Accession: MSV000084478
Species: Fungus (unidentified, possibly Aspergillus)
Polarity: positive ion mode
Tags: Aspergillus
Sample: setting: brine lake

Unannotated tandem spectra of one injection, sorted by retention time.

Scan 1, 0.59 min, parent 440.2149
250.120/8;255.146/17;268.129/31;284.159/3;286.140/100;287.143/15;297.156/8;320.170/5;325.150/50;326.151/7;380.193/7;383.192/59;384.197/9;395.193/3;398.203/5;422.205/13;423.195/10;437.216/5

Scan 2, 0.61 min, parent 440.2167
250.119/7;255.145/15;266.112/3;268.129/22;286.140/100;287.143/14;297.158/5;325.150/42;326.153/6;343.161/3;380.191/5;383.192/47;384.196/8;398.202/3;422.205/8;423.196/10;424.200/3;437.215/4

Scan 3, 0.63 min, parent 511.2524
250.120/12;268.130/14;269.131/3;286.141/4;297.157/3;325.151/40;326.154/8;327.155/4;339.165/3;357.177/81;358.179/15;422.204/9;423.206/3;454.230/34;455.231/11;493.240/13;494.244/5;511.251/100

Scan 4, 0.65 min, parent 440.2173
250.120/7;255.145/25;266.114/3;268.129/19;286.140/100;287.143/11;297.155/5;312.168/3;325.151/38;326.154/6;359.159/4;380.191/5;383.193/41;384.196/8;398.203/3;422.203/9;423.197/8;437.213/3

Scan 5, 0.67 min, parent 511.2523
250.118/8;268.129/18;269.133/3;286.141/4;297.156/4;325.151/42;326.154/7;339.166/2;357.177/69;358.181/11;359.184/2;396.186/3;422.202/8;454.230/29;455.233/7;493.240/9;494.243/4;511.251/100

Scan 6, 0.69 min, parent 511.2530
250.119/9;268.130/16;269.131/3;286.140/4;297.156/6;311.171/2;325.151/38;326.154/9;357.177/82;358.179/13;383.193/2;396.188/2;422.204/7;454.229/32;455.233/10;493.240/13;494.241/3;511.251/100

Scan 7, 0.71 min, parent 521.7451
242.185/12;275.139/50;276.171/13;286.140/28;307.161/19;329.153/10;337.654/13;346.658/14;355.664/34;356.166/16;368.194/12;386.203/100;387.208/20;399.235/12;412.218/11;435.220/17;438.221/22;443.225/10

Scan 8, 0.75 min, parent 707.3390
268.129/1;270.193/1;286.140/3;325.151/1;383.193/13;384.196/2;422.204/4;423.205/1;426.199/1;440.214/1;535.253/1;553.261/5;554.263/1;592.272/3;650.315/2;689.324/1;705.365/1;707.337/100

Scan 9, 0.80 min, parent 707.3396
270.193/1;286.140/3;325.151/1;383.192/11;384.196/2;422.204/4;426.198/1;440.215/1;535.250/1;553.262/5;554.264/2;592.273/3;593.274/1;650.315/2;689.324/1;693.321/1;704.825/1;707.338/100

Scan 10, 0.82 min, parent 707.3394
268.130/1;286.140/3;325.152/1;383.193/11;384.195/2;422.203/4;426.197/2;440.214/1;535.249/1;553.262/5;554.265/1;592.272/3;593.275/1;650.314/2;689.323/1;703.300/1;704.827/1;707.337/100

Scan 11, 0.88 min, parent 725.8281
286.141/13;357.177/39;454.229/46;511.251/100;512.253/20;517.225/13;563.773/61;564.274/42;564.776/18;610.320/16;616.293/49;617.296/18;644.799/31;645.301/25;673.315/19;721.351/14;722.350/14;723.331/41

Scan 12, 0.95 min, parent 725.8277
357.176/40;454.229/54;511.251/100;512.253/27;517.224/15;563.772/66;564.274/38;564.775/20;610.318/17;616.292/48;617.296/17;644.799/27;645.300/25;673.315/15;721.349/16;722.351/23;723.333/20;724.284/13

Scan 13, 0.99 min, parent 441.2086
250.118/17;268.130/23;270.133/16;286.140/100;287.142/16;299.145/23;299.173/14;325.150/20;327.166/18;329.157/91;330.159/22;355.167/32;374.672/19;383.191/58;384.198/35;399.197/15;416.225/29;425.212/16

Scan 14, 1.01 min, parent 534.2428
286.140/99;304.178/17;329.157/26;355.165/18;363.166/25;382.668/18;383.192/100;384.194/26;391.675/38;441.210/19;448.199/29;467.703/22;499.226/19;515.221/59;516.224/22;531.274/17;532.251/19;534.241/18

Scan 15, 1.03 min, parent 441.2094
250.117/14;268.130/30;270.133/33;270.148/15;286.140/100;299.145/29;312.131/15;317.159/20;329.156/90;350.192/12;355.166/40;374.671/25;383.192/67;384.198/32;399.196/13;416.225/54;426.211/13;438.199/19

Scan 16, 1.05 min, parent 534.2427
286.140/97;287.141/14;329.157/18;355.166/19;363.164/17;383.192/100;384.196/22;391.674/34;392.176/15;416.224/21;441.209/29;448.199/22;499.225/20;515.220/56;516.225/16;525.236/22;532.255/19;534.241/21

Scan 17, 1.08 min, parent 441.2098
250.117/13;268.130/28;270.133/33;286.140/100;299.145/43;301.163/13;312.130/15;325.150/13;329.156/99;355.167/33;374.672/32;383.192/57;384.197/31;398.205/13;416.224/40;426.209/14;432.203/13;438.198/14

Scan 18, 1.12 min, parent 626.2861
286.140/12;300.119/6;357.177/11;370.172/6;371.156/7;383.192/10;436.183/6;454.230/8;456.209/7;553.261/6;590.765/63;591.266/43;591.767/13;622.029/59;622.330/5;623.032/16;624.305/7;626.284/100

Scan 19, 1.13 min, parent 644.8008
286.139/11;325.150/14;357.176/40;380.193/32;454.229/42;455.232/11;456.191/100;457.194/18;511.251/59;512.253/16;517.225/11;563.772/14;564.273/10;582.767/19;583.270/10;610.318/9;616.293/28;617.296/11

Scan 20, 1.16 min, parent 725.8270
357.177/34;454.230/47;455.232/10;511.251/100;512.253/21;517.225/12;563.772/62;564.274/40;564.775/15;610.319/14;616.293/47;617.296/14;644.799/29;645.300/19;645.801/10;673.315/14;721.350/20;722.352/16

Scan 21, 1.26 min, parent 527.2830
260.124/12;268.129/15;284.160/14;286.140/6;325.150/42;326.154/9;341.182/7;373.208/31;374.211/7;410.239/64;411.241/15;438.234/100;439.237/23;470.260/18;471.263/6;509.270/5;523.287/5;527.282/49

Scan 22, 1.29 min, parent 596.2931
268.129/8;286.140/100;287.143/12;343.161/40;344.164/8;375.680/12;411.216/11;416.196/9;424.218/16;430.193/7;440.215/8;453.724/18;454.227/10;481.240/9;488.254/9;502.251/19;502.752/10;596.299/19

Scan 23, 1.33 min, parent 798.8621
272.124/8;442.229/21;542.749/10;551.754/100;552.255/49;552.757/15;632.780/74;633.281/41;633.783/15;636.806/20;637.308/12;713.806/80;714.308/55;714.809/22;717.833/31;718.335/26;718.835/11;798.861/24

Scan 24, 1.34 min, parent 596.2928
286.140/100;287.143/13;302.171/8;343.161/39;375.680/11;404.190/9;411.216/10;424.218/25;439.727/8;453.724/17;454.227/9;481.241/14;488.253/8;502.251/18;502.753/10;539.779/11;584.303/12;596.300/17

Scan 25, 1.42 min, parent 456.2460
250.119/3;268.129/15;269.132/2;270.145/8;284.160/3;286.140/13;302.171/100;303.174/12;325.151/16;326.152/3;343.161/3;373.175/7;399.223/58;400.226/9;410.240/7;438.234/11;439.218/5;456.244/38

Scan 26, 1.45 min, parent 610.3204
250.119/2;268.129/3;286.176/14;287.179/2;325.150/5;353.218/3;381.213/3;422.203/3;438.234/1;456.245/28;457.247/5;507.291/3;535.287/19;536.290/5;553.297/10;554.300/2;592.308/3;610.319/100

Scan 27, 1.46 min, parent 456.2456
250.119/3;268.129/17;270.144/3;284.161/2;286.140/12;302.171/100;303.174/12;325.150/16;326.154/3;339.202/2;343.161/3;373.175/4;399.223/59;400.226/9;410.239/6;438.234/11;439.218/5;456.245/41

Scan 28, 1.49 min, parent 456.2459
250.120/3;268.130/19;284.161/3;286.139/16;297.155/4;302.171/100;303.174/13;321.179/3;325.150/18;326.154/4;343.161/4;373.175/5;399.223/68;400.226/10;410.238/6;438.233/11;439.218/6;456.244/42

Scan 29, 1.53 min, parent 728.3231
260.124/100;261.127/13;286.141/4;357.177/4;442.229/3;470.224/12;543.276/27;544.278/7;557.257/3;584.781/9;585.284/7;598.762/8;599.264/5;614.253/4;626.283/3;724.367/4;725.354/3;728.319/7

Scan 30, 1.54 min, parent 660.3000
260.124/17;268.129/3;286.140/3;302.170/7;325.151/5;336.155/4;375.165/5;444.224/25;445.227/6;456.245/11;472.218/100;473.221/27;474.223/4;506.224/4;529.261/6;563.778/4;564.278/4;660.298/29

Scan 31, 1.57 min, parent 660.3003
260.124/11;268.129/3;302.171/3;318.144/3;325.150/5;336.154/3;375.166/3;444.224/25;445.227/6;456.245/2;472.219/100;473.222/23;474.225/3;506.224/4;529.261/6;563.777/3;564.278/2;660.298/33

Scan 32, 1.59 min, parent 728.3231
260.124/100;261.127/12;286.139/11;454.228/6;470.223/17;543.277/33;544.280/8;553.263/6;554.265/10;557.256/13;584.780/12;585.283/7;598.761/14;599.263/8;626.287/7;724.365/7;725.347/9;728.325/10

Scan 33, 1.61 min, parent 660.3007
260.124/3;268.129/2;290.150/2;318.145/2;325.150/6;336.155/2;375.166/4;387.166/2;444.224/25;445.227/5;454.208/2;472.219/100;473.222/26;474.224/2;506.224/3;585.265/2;603.277/2;660.299/33

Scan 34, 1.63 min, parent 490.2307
263.138/13;263.174/11;268.130/19;286.140/20;287.172/14;291.171/12;325.151/17;336.155/100;337.159/15;381.214/8;406.234/30;433.208/62;434.210/21;436.245/11;454.255/34;455.255/13;472.220/9;490.230/42

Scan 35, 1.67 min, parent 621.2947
260.124/21;286.140/100;287.141/21;325.151/37;328.129/18;383.193/80;384.195/32;422.203/29;430.201/18;535.250/37;540.005/17;553.261/24;592.270/39;593.276/23;617.308/20;618.288/20;619.286/24;621.297/18

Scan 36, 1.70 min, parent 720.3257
260.124/83;261.127/9;286.139/4;383.192/18;438.197/3;438.234/5;490.228/4;527.282/20;528.285/5;553.261/100;554.264/17;576.782/8;577.284/6;590.765/7;591.266/6;614.251/5;647.288/3;720.328/7

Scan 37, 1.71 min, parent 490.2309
263.139/22;268.129/23;286.140/52;288.154/13;321.181/10;325.151/28;336.155/100;337.158/20;385.207/17;406.233/58;433.207/50;436.244/12;454.255/23;455.259/12;472.218/15;488.193/13;488.246/13;490.230/40

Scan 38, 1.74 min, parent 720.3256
260.124/45;261.127/5;286.140/4;383.192/17;384.195/3;410.239/2;438.197/3;438.233/5;527.281/11;528.284/3;553.261/100;554.264/15;576.784/5;577.286/3;590.764/4;591.265/3;614.252/2;720.328/5

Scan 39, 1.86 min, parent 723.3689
268.129/1;286.140/6;325.150/1;357.176/1;399.223/10;400.226/1;410.239/2;422.203/3;438.234/7;439.237/1;454.229/3;511.251/2;535.250/3;569.292/4;666.344/2;705.355/1;721.387/3;723.367/100

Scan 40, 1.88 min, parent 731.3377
260.124/3;286.140/100;287.143/12;290.150/3;318.145/4;418.208/11;433.207/4;444.224/4;446.203/26;447.206/6;472.218/16;473.221/5;559.250/3;603.277/57;604.279/14;605.282/3;616.272/3;731.336/51

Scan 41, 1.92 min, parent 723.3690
260.124/2;268.129/2;286.139/5;302.171/2;325.150/2;357.177/3;399.223/13;400.227/2;422.203/3;438.234/2;454.228/3;511.251/3;535.250/2;569.292/6;666.345/2;705.353/2;721.386/18;723.366/100

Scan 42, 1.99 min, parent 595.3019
284.161/2;286.139/2;286.176/2;302.171/100;303.174/13;315.202/2;373.207/3;388.182/3;473.271/3;483.255/2;501.266/11;502.269/3;527.281/22;528.284/5;540.312/5;556.271/8;557.273/2;593.337/2

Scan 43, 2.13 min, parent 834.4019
286.140/1;383.192/23;384.195/3;438.198/4;452.213/4;549.266/2;553.261/100;554.264/25;555.267/4;666.344/1;834.398/1

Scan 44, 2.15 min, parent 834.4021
286.140/2;383.192/22;384.195/3;426.198/1;438.197/3;452.213/4;549.266/2;553.261/100;554.264/23;555.267/3;567.276/1;666.342/1;834.398/1

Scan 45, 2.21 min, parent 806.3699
286.139/13;299.135/10;302.170/4;381.176/7;414.160/5;503.222/9;522.217/5;584.266/5;585.251/4;602.277/100;603.279/27;604.281/6;713.381/4;802.374/5;803.333/6;803.377/7;804.385/5;806.367/46

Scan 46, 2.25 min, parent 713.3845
286.140/10;299.134/4;302.171/69;303.174/8;312.192/9;327.166/3;384.223/11;412.218/33;413.222/7;427.254/20;428.257/4;442.228/11;443.232/3;543.277/100;544.279/24;545.281/4;597.324/11;713.381/16

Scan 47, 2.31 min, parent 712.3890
286.139/7;294.181/6;302.170/6;312.192/39;313.195/6;383.192/4;409.244/5;427.255/100;428.258/17;496.276/12;497.279/3;498.255/4;543.276/7;569.328/3;579.312/6;597.323/51;598.326/15;712.386/9

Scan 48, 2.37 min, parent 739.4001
286.139/24;287.142/7;302.171/23;351.202/22;379.197/15;396.153/6;399.223/33;410.239/8;438.234/25;496.276/14;497.235/11;525.230/18;526.234/7;569.292/100;570.294/31;624.297/10;628.272/7;739.397/55

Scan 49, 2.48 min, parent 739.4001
286.140/4;302.171/20;303.175/2;325.150/5;410.239/15;411.242/3;415.253/2;438.234/75;439.237/16;440.239/3;442.228/2;507.207/2;511.286/3;551.281/2;569.291/2;585.324/3;737.369/2;739.398/100

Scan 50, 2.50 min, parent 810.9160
284.161/23;341.181/28;426.270/48;454.265/100;455.268/20;560.302/19;563.808/84;564.310/50;644.834/56;645.336/37;648.861/20;725.861/75;726.363/50;726.864/24;729.887/23;730.389/25;737.417/24;810.914/20

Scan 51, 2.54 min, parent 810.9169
284.160/25;286.140/46;302.170/30;341.182/23;426.270/28;454.266/64;506.223/30;511.251/28;527.280/43;563.807/100;564.309/44;644.834/45;645.337/40;725.860/55;726.363/36;730.387/25;808.406/25;810.911/26

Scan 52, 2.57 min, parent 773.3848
284.161/4;286.139/100;287.143/12;302.171/6;336.155/4;375.166/4;399.222/4;438.233/9;442.181/14;443.183/4;445.227/4;460.254/12;488.249/33;489.252/8;541.248/5;569.292/36;570.295/9;773.381/38

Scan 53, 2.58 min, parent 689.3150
279.134/12;286.139/8;302.171/4;320.160/4;340.150/6;383.192/20;384.195/4;411.187/100;412.190/22;413.193/3;476.216/4;546.255/10;547.258/3;574.249/9;575.253/4;575.280/4;687.345/5;689.324/4

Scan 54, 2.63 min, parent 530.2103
257.041/12;280.166/44;286.139/12;312.137/100;313.141/15;314.152/47;344.110/8;369.175/9;370.125/63;371.128/16;387.151/40;388.154/7;415.147/19;417.126/12;433.156/8;512.198/37;513.201/10;530.209/39

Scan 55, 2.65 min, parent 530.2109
257.042/16;280.165/50;286.140/22;312.137/100;313.139/19;314.153/33;344.111/12;369.177/19;369.211/13;370.126/47;371.127/18;387.152/28;415.146/20;417.127/11;433.157/11;512.198/30;513.203/12;530.209/45

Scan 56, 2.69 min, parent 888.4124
284.159/5;286.140/44;287.142/7;302.172/6;456.208/5;569.292/44;570.295/11;575.282/7;585.263/5;603.276/97;604.279/25;605.282/6;884.414/6;884.448/5;885.410/9;885.450/7;886.426/7;888.409/100

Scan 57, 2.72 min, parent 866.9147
286.139/31;476.214/38;602.813/100;603.315/43;603.816/20;683.840/53;684.342/33;704.858/48;705.358/38;759.365/18;764.866/59;765.368/40;765.868/22;785.884/49;786.386/45;786.890/22;863.400/18;866.911/52

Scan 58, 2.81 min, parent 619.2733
258.145/4;263.139/8;279.170/6;286.140/8;313.115/6;341.109/96;342.112/12;360.191/16;408.187/18;409.191/5;426.198/100;427.201/20;454.193/23;455.194/7;615.315/4;616.307/4;616.339/3;617.294/5

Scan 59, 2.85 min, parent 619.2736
263.139/11;286.140/16;302.171/12;340.124/6;341.109/74;342.112/12;360.191/43;361.194/10;383.193/6;408.188/14;426.198/100;427.201/14;454.192/20;455.194/10;540.005/11;615.313/8;616.302/10;617.294/10

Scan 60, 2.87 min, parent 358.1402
251.082/100;252.085/13;253.094/5;261.122/10;269.092/9;273.158/6;293.185/5;295.142/6;301.155/54;302.157/6;303.163/5;312.205/6;322.119/38;323.124/5;340.130/5;341.186/9;356.198/8;358.138/6

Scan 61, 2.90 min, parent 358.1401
251.081/100;252.086/11;252.141/4;255.114/5;261.123/16;269.094/6;273.124/10;298.139/4;301.117/7;301.156/17;302.160/6;322.118/47;323.121/19;325.170/4;340.131/6;341.186/27;342.190/5;358.140/7

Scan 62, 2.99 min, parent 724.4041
281.150/3;286.139/5;302.171/6;337.223/7;341.218/11;342.221/3;365.218/19;366.221/4;480.282/44;481.283/12;609.338/9;610.340/3;627.349/2;720.428/22;721.431/14;722.317/2;722.433/5;724.402/100

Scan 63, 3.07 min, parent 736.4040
257.129/7;286.139/8;302.171/6;326.207/4;349.223/10;376.125/3;377.218/10;411.202/6;492.282/6;593.343/11;594.346/4;621.338/46;622.341/13;623.344/4;733.348/3;734.329/3;734.357/3;736.401/100

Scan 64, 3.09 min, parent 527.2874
247.144/4;263.139/4;264.123/9;265.126/2;281.150/100;282.153/16;283.145/33;284.147/7;311.139/23;312.142/5;329.148/1;365.185/4;410.207/7;411.210/2;428.218/11;429.221/4;438.200/1;527.286/3

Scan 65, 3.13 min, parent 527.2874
247.144/5;263.139/8;264.123/11;265.128/1;281.150/100;282.153/16;283.144/34;284.148/6;311.139/26;312.143/6;329.149/2;365.185/4;410.207/8;411.209/3;428.217/12;429.222/4;524.312/1;527.286/5

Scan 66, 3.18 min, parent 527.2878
263.139/49;264.123/9;281.149/100;282.153/16;283.144/33;284.149/7;311.139/29;312.140/4;322.180/4;365.184/4;410.207/8;411.211/4;428.216/13;429.224/5;523.256/5;524.247/5;524.339/5;527.283/15

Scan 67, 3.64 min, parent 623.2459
266.112/1;286.140/1;300.134/3;318.145/9;319.147/2;357.112/2;367.161/1;438.201/1;468.187/100;469.190/22;470.193/3;483.223/3;486.197/12;487.200/4;540.007/4;620.363/1;621.303/1;621.333/1

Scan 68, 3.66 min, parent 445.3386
245.234/100;246.237/11;247.240/1;271.213/3;272.197/1;315.201/1;345.286/22;346.288/3

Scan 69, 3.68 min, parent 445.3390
245.234/100;246.237/13;247.241/1;271.211/2;272.198/2;315.203/2;333.213/2;344.195/1;345.286/25;346.288/4;445.336/1

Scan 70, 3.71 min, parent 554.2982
265.154/54;266.158/11;273.122/18;275.118/40;290.150/100;291.153/16;303.113/26;344.160/22;420.191/41;421.194/11;437.218/31;438.221/12;443.228/42;444.232/11;520.325/26;521.329/9;536.284/14;538.334/15

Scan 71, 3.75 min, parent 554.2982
265.154/56;273.124/19;275.117/29;290.150/93;291.152/26;303.114/27;331.199/44;344.159/23;349.224/33;399.164/20;420.191/36;426.248/26;437.216/26;442.243/17;443.229/31;520.326/100;521.329/36;538.336/55

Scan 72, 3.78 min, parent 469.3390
247.024/5;265.035/2;269.090/2;269.233/38;270.237/5;308.142/2;313.223/65;314.227/13;352.220/2;369.286/26;370.288/6;413.276/100;413.308/2;414.279/15;415.283/2;452.301/2;467.323/2;469.337/74

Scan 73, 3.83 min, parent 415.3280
259.111/1;259.213/2;285.192/2;315.275/100;316.278/11;317.280/1;359.265/50;360.268/5;415.327/50

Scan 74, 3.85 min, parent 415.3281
259.213/2;285.192/2;315.275/100;316.278/10;317.280/1;359.265/47;360.268/6;415.328/52
